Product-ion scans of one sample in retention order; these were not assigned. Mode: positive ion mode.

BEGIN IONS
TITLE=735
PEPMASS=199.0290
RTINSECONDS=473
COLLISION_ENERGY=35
157.8621 100
83.0056 27
97.0310 27
111.1019 22
107.0027 19
94.9477 15
69.0393 14
81.0395 13
121.0950 13
114.0519 10
93.0280 10
128.1270 9
181.1577 8
100.0709 8
78.9859 8
125.0038 6
86.0403 5
67.0716 5
109.1433 4
163.1199 4
72.0128 4
135.0524 3
END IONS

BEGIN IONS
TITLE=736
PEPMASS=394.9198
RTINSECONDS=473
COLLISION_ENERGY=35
349.0346 100
337.8756 87
146.9960 63
354.0529 56
311.1144 54
348.1350 47
377.3960 47
352.3126 42
201.0836 41
338.8920 40
265.0508 37
371.7735 36
310.3394 27
148.9025 18
225.9781 16
282.7462 15
240.9571 15
385.3788 14
246.1449 13
298.2224 12
261.1373 10
336.0731 10
END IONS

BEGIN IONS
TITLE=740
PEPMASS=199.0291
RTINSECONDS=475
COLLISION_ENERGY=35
157.9083 100
82.9781 30
96.9718 29
111.0323 21
68.9910 18
106.9748 17
93.0278 15
80.9664 14
121.0173 13
95.0914 13
113.9949 13
181.1016 12
100.0889 12
124.9514 9
72.0651 8
78.9678 7
85.8991 7
66.9404 6
180.1861 6
71.0678 5
109.0411 5
139.1169 4
END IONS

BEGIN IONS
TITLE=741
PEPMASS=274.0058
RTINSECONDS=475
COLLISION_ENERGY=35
233.1068 100
172.1002 47
256.3015 43
250.8118 35
261.9492 27
187.0984 25
228.1005 23
230.2180 21
203.1345 16
258.2456 13
161.0859 13
166.0515 11
231.0176 10
243.7784 10
173.1116 9
174.9829 9
217.0401 9
159.1012 8
197.1071 7
211.0768 7
253.9534 6
144.1378 6
END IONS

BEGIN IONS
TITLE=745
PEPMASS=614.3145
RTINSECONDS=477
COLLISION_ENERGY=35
527.0281 100
586.0694 92
521.8172 79
462.9250 64
559.7136 51
217.1414 47
577.9069 42
578.7275 42
470.3553 34
428.9148 32
213.2220 30
573.0519 27
584.0004 23
461.7362 23
599.2888 19
567.7887 19
612.4275 16
595.7316 12
477.4571 12
END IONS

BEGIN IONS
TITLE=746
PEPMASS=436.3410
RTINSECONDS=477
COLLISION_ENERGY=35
391.0334 100
END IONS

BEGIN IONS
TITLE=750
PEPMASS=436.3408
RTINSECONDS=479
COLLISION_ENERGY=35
390.9773 100
418.4004 4
END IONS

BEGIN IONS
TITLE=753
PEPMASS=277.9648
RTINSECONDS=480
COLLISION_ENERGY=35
235.1837 100
237.0224 36
259.9623 15
259.1650 10
232.8547 8
254.7628 5
260.7216 3
222.0999 3
END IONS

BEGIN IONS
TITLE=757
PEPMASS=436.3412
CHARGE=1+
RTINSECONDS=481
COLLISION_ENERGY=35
391.1693 100
390.4246 19
394.9776 6
279.0034 5
405.8676 4
148.8613 4
346.3137 3
END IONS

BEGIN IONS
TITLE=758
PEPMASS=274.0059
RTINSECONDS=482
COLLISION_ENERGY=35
232.8886 100
256.0198 47
250.9710 38
266.1596 27
215.0763 25
243.2627 15
209.0635 15
246.1121 14
187.9761 13
223.1297 12
229.9004 12
228.1135 9
200.0354 8
246.8047 8
176.1266 7
123.1412 7
216.1871 7
231.2737 6
256.9480 6
158.0433 6
94.9455 6
134.8263 5
END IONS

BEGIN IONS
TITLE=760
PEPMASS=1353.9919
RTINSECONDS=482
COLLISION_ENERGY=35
1311.4468 100
END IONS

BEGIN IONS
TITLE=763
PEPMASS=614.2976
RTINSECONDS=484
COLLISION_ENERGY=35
601.7913 100
595.7750 85
596.7097 85
572.6756 70
301.9808 65
213.0403 45
521.8140 43
495.9614 43
425.7344 38
503.6945 35
541.6163 32
532.2843 32
570.9120 32
600.6948 30
529.0521 24
568.1295 22
590.9668 22
511.5949 11
END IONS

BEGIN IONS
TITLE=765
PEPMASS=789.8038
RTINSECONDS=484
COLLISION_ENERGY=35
690.9212 100
762.0128 100
472.0095 77
758.2843 49
771.5764 29
END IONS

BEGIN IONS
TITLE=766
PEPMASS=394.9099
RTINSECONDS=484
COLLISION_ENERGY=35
349.1206 100
282.0843 44
339.0240 44
376.7888 37
337.0848 26
135.0977 26
191.0080 23
309.1495 20
368.6816 20
335.9478 19
168.1460 18
284.1416 16
355.9464 12
226.9749 11
264.0378 11
352.0349 11
275.2772 10
137.1813 8
322.8383 8
END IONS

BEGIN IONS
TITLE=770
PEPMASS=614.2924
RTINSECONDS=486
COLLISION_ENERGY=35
595.7430 100
574.4437 72
579.5108 62
552.7827 53
604.3228 29
395.9495 22
554.7841 21
597.1036 21
246.9994 20
570.1200 18
572.6927 16
419.4144 13
215.0660 10
END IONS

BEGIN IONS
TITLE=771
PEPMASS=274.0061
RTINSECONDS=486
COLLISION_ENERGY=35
232.9614 100
256.0422 23
250.8096 21
228.0558 18
246.2917 9
245.1604 8
204.0560 5
214.9893 4
129.0192 4
205.1210 4
END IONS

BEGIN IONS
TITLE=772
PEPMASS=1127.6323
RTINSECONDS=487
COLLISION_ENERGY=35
952.1011 100
END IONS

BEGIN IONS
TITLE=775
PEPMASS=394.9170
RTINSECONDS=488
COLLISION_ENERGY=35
353.9824 100
293.0417 50
265.2675 47
339.1162 45
348.3243 42
369.3276 35
289.0364 30
147.1895 24
364.9533 22
320.7973 22
315.1346 20
247.0509 17
258.9738 16
115.0228 15
266.9715 14
383.1915 14
251.0376 11
160.9268 10
159.0019 10
376.7888 10
359.3445 10
173.0132 9
END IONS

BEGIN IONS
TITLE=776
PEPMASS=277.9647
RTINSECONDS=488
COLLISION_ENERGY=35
235.2273 100
237.0188 30
259.3132 16
260.1031 8
231.2888 7
234.0007 4
232.1687 3
250.0002 3
END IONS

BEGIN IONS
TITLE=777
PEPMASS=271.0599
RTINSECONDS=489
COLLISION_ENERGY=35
203.1024 100
229.1257 77
253.0234 70
229.9669 61
243.0114 32
153.0603 18
193.0265 16
254.1499 15
171.0731 14
247.9878 13
214.1710 11
183.1713 11
225.2686 10
241.2033 10
145.1480 10
243.8711 9
116.9228 7
235.0376 7
211.0733 7
223.0766 6
102.8610 6
137.0799 6
END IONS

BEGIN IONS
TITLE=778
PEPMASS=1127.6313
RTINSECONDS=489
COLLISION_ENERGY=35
1057.1770 100
895.2598 82
1055.7078 60
END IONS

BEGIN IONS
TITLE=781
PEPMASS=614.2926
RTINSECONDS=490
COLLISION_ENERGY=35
595.8934 100
586.3873 36
570.9077 32
567.9621 21
505.2681 15
516.0069 15
486.3327 15
283.2492 13
568.8414 12
551.7469 11
597.2422 7
547.0944 7
541.5534 5
END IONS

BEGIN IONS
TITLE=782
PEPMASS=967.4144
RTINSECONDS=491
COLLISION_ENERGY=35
948.6089 100
958.3743 94
923.5076 73
882.9554 29
939.6658 16
END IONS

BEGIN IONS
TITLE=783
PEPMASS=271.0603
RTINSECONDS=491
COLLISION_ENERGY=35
203.0845 100
229.2004 80
252.9069 60
225.1672 51
230.0687 44
242.9934 43
153.0561 36
211.1659 33
135.0659 22
118.9258 16
198.9252 13
183.0775 10
251.7230 9
185.1199 9
153.8997 9
197.1057 9
214.2439 8
149.1366 7
144.8683 7
172.1844 6
215.1635 5
172.9729 4
END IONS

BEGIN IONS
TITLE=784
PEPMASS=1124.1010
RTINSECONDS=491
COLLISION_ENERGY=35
1073.8123 100
1067.6674 47
992.3782 40
664.9418 31
780.1787 22
880.1312 17
881.1819 14
END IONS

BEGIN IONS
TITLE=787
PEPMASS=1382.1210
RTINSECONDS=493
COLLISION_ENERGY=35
1349.5513 100
END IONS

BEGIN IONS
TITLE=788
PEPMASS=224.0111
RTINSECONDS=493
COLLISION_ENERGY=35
182.9525 100
207.0745 56
208.0087 36
206.0666 24
200.7730 11
205.1157 10
153.1209 8
182.0878 7
209.1040 4
179.8814 4
138.0973 4
154.0799 4
178.0087 3
215.0779 3
END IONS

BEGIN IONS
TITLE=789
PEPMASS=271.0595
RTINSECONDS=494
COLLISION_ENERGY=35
203.0083 100
253.1858 72
152.9617 70
230.0506 45
225.1283 33
229.0654 33
243.0665 30
215.1469 23
147.0548 22
258.9247 18
247.9153 16
211.1217 15
184.9183 12
226.2572 12
239.9765 11
157.9996 8
170.1554 8
197.0701 8
186.9846 7
227.1900 7
137.0590 7
165.0846 6
END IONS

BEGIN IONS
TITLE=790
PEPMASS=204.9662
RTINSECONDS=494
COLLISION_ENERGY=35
187.1127 100
158.9912 69
163.9435 45
160.9275 33
177.1195 30
162.8849 25
190.0864 21
149.0935 21
132.9696 16
120.8849 11
145.0293 11
126.9548 11
157.1842 10
134.8745 8
99.0461 8
125.1354 8
168.8844 7
181.8192 7
175.1496 6
173.2177 4
116.9056 4
114.8679 3
END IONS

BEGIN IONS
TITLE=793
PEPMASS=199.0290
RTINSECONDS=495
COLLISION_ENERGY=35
158.0256 100
96.9675 42
83.0865 32
111.0367 25
94.9804 24
106.9458 23
121.0185 22
69.0159 21
92.9993 17
99.9790 17
114.0245 17
181.0118 16
81.0164 16
128.0629 13
72.0845 11
78.9903 10
135.0087 9
180.2186 8
86.0275 7
70.9890 6
66.9276 6
110.0728 6
END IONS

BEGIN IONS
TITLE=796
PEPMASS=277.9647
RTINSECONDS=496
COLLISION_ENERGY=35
235.2537 100
236.8859 33
236.2230 22
260.1483 11
259.1244 11
254.0941 6
255.0942 4
249.7966 4
231.9978 4
END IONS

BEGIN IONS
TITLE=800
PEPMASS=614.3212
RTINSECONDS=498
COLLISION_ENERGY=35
596.0882 100
597.2390 55
609.5585 53
572.9123 47
568.9316 44
578.8599 41
559.0270 32
484.9533 25
388.8607 23
549.4578 23
552.3337 22
554.3669 22
500.7347 18
524.0886 17
568.1544 11
550.5362 8
END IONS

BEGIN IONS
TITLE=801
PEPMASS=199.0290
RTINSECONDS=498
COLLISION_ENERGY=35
157.8889 100
96.9823 47
83.0006 40
111.0536 35
95.0219 24
92.9663 24
106.9633 23
80.9716 22
121.0101 22
68.9573 18
181.1482 15
100.0978 13
128.0471 10
114.0233 10
71.9287 10
85.9545 9
79.0083 6
67.0708 6
163.1437 6
125.0476 6
135.1604 6
110.0474 5
END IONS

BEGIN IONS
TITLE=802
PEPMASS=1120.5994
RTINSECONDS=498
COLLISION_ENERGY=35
990.5934 100
END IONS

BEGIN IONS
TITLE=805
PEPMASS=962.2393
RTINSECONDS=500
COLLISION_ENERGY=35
917.6367 100
897.7183 41
915.8051 35
916.7496 30
924.7398 26
940.6040 11
END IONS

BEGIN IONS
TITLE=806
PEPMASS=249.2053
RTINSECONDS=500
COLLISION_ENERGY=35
173.0877 100
114.9386 32
231.0021 26
117.0656 12
174.8903 12
203.0069 9
193.0644 9
207.8695 8
221.0930 8
204.9447 4
208.9391 3
189.1367 3
END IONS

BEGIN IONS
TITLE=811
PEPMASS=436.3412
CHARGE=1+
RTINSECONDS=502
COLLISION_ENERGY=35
391.0603 100
390.2744 7
378.1508 3
END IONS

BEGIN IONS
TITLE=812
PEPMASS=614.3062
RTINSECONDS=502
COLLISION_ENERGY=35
590.7448 100
577.8895 70
530.7238 64
595.9724 62
534.9123 62
599.8900 58
611.0312 54
602.6348 53
552.5199 49
336.1852 31
524.2421 27
596.7037 26
568.8925 22
570.0168 21
191.1089 20
572.6699 15
END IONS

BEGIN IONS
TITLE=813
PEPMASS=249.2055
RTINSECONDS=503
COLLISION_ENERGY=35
173.0466 100
114.9904 27
231.1068 16
116.9429 11
202.9621 8
207.9007 7
192.9451 5
100.8908 4
221.1277 4
175.0954 3
END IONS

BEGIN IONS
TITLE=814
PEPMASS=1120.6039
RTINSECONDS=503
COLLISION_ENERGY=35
1011.6390 100
877.9780 62
990.4391 53
890.0844 33
989.7612 31
646.2862 25
END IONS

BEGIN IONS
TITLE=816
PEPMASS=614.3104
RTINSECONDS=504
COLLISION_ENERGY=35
525.6724 100
604.6390 94
596.8029 69
583.9549 69
542.4937 55
556.9349 41
567.9156 38
595.6732 29
496.1797 27
597.4525 25
388.2379 23
572.1742 20
528.6461 18
610.5599 14
590.9128 10
515.6188 10
END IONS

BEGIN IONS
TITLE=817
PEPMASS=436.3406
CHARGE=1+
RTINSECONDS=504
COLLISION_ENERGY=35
390.9526 100
395.0045 5
278.9972 4
END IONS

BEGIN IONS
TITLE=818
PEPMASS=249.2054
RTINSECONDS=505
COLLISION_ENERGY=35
173.1388 100
114.8514 60
230.9852 26
175.0233 19
208.0804 12
117.0720 11
203.1422 11
100.9609 11
204.9129 8
193.1155 8
190.9627 5
221.0526 5
228.0857 4
208.8778 3
END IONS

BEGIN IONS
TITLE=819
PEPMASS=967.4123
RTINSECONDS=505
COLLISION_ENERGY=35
924.9138 100
908.3981 100
953.9733 41
929.0574 39
948.9761 29
952.8962 29
END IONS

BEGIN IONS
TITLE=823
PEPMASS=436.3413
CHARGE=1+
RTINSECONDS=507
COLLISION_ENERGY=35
391.1801 100
394.7232 7
419.1546 5
END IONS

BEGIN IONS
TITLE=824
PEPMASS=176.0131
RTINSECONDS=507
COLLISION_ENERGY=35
157.9202 100
135.0080 40
130.0689 17
147.9812 8
152.8548 6
147.1848 6
133.0278 4
161.0037 3
136.9191 3
END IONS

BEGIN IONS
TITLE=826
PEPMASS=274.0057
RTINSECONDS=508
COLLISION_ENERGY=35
232.8171 100
255.1962 48
256.0804 45
264.2296 33
217.1634 22
229.0201 20
254.1666 12
218.1536 12
146.9664 11
144.9789 9
182.9463 9
211.9954 9
210.1207 9
226.0612 8
185.1688 8
214.0045 7
201.0536 7
176.0114 6
120.9841 6
230.0461 6
123.0462 5
129.9924 5
END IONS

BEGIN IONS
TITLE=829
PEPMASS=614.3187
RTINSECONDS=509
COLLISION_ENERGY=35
549.9370 100
567.7308 98
577.2680 77
521.2772 76
560.3055 74
563.9956 73
596.8945 52
595.7945 48
585.3049 45
524.2909 42
555.0593 36
335.2465 31
462.5169 19
524.8979 14
570.9119 10
END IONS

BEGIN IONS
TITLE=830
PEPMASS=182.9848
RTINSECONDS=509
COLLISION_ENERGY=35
141.8743 100
165.0358 4
END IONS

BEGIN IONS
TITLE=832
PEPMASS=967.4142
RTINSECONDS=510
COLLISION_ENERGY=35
949.6760 100
874.7215 99
950.6318 22
END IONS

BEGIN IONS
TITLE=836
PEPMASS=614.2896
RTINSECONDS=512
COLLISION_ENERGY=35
595.8854 100
595.0754 43
596.7525 40
569.2252 33
485.0923 29
568.1335 29
584.3823 27
589.8441 22
565.8433 22
515.1043 21
549.8180 9
572.9107 8
566.8830 7
242.8502 7
END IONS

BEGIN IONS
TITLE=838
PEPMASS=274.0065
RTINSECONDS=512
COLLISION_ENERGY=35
233.0195 100
216.8626 40
256.2246 28
250.7613 24
228.0957 23
231.0183 21
127.0657 20
243.9392 18
184.1070 17
261.1833 16
179.0337 13
186.8726 13
204.1696 12
172.1748 11
171.2037 11
201.9705 10
257.2598 10
245.9912 9
201.0123 7
173.0618 5
190.0576 5
151.0905 5
END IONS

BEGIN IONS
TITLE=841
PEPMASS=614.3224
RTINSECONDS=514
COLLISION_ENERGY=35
595.9424 100
585.2048 85
589.8011 57
568.6693 53
571.6324 53
531.2377 37
599.8613 32
593.0838 32
572.8995 30
382.3273 25
578.2947 21
596.8880 17
525.1197 16
527.1391 13
517.7000 13
209.0350 10
END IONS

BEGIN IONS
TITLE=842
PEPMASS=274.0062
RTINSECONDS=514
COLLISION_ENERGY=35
232.9094 100
255.1777 42
256.1696 29
218.1965 13
229.9242 12
251.0917 12
214.8734 10
134.9571 10
244.8843 10
259.0742 9
227.9806 7
172.9634 7
123.0075 6
105.0941 6
262.7222 6
149.0644 5
217.0238 5
163.1984 5
264.2377 4
196.0586 4
187.0716 3
END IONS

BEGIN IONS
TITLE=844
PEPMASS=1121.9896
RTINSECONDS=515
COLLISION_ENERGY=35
990.0677 100
890.1566 37
878.1909 20
991.0535 12
678.2040 10
970.0360 8
891.1982 8
767.2627 5
1009.8672 5
758.0182 5
768.1917 5
791.0341 4
778.0189 4
448.2563 3
END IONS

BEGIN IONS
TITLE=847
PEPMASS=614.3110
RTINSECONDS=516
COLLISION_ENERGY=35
552.4196 100
567.8608 76
596.0297 64
554.2903 39
604.9917 35
569.7527 27
573.8627 22
600.4276 22
528.7111 22
337.9282 20
585.8089 18
597.5497 17
596.6672 16
513.2343 14
221.0789 13
594.9783 11
END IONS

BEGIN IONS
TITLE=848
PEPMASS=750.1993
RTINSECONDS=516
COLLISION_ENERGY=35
706.6334 100
724.4283 48
732.1266 47
748.4427 29
704.1938 25
708.6516 25
387.2578 13
END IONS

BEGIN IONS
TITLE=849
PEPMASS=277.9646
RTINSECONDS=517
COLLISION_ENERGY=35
235.2179 100
237.0756 30
260.0648 17
259.2500 9
232.0212 5
231.1632 4
233.2310 4
250.0722 4
248.8345 4
END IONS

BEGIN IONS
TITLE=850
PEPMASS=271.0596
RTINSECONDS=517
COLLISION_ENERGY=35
203.1131 100
152.9911 50
253.1516 38
225.0749 30
229.2086 28
230.0526 26
147.0335 25
207.2305 15
215.1019 12
213.2710 11
199.1245 10
157.9809 10
261.8754 9
200.0876 9
193.0226 9
247.2364 9
217.2734 8
177.0746 8
141.1560 6
173.0665 6
124.0783 6
154.9642 6
END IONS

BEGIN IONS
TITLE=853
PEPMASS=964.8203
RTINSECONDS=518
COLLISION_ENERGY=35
964.6855 100
END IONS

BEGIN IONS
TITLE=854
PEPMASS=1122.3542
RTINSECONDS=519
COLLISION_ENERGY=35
990.2141 100
890.1979 32
879.2134 22
991.2336 16
778.0652 15
878.1063 13
678.2702 12
666.1967 7
970.0392 6
667.1075 6
791.1560 6
455.1847 4
1008.1046 4
451.1288 4
566.2594 4
585.0435 4
891.1239 4
453.9459 4
790.0184 4
443.0786 3
572.1405 3
758.4762 3
END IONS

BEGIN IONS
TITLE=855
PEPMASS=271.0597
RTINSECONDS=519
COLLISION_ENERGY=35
203.0258 100
253.0723 88
153.0058 68
224.7828 40
230.0554 39
147.0536 26
215.1605 24
243.2042 23
229.0351 18
197.0980 17
128.0513 16
189.0410 14
119.1215 11
173.0495 11
138.8687 8
210.8183 7
163.2144 7
187.0448 7
201.0745 7
137.1654 5
212.9310 5
172.1926 5
END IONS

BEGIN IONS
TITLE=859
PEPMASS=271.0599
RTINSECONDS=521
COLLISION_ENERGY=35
202.9808 100
253.0409 59
229.9698 57
152.9709 41
229.1422 25
249.9609 15
154.0775 14
241.1571 12
248.2057 11
243.0790 11
180.8507 10
121.0153 9
146.8573 9
125.9438 8
210.9604 8
224.9757 7
145.1758 7
158.0767 6
215.0822 6
222.0718 6
227.1145 6
174.9544 5
END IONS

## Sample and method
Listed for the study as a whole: Petroselinum crispum, blank sample
Instrument: LTQ-FT (Thermo Fisher Scientific)
Run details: tissue: shoot; organism: Petroselinum crispum; cultivar: Paramount; treatment: cultivation shelf grown
Title: LC-MS analysis of parsley
Accession: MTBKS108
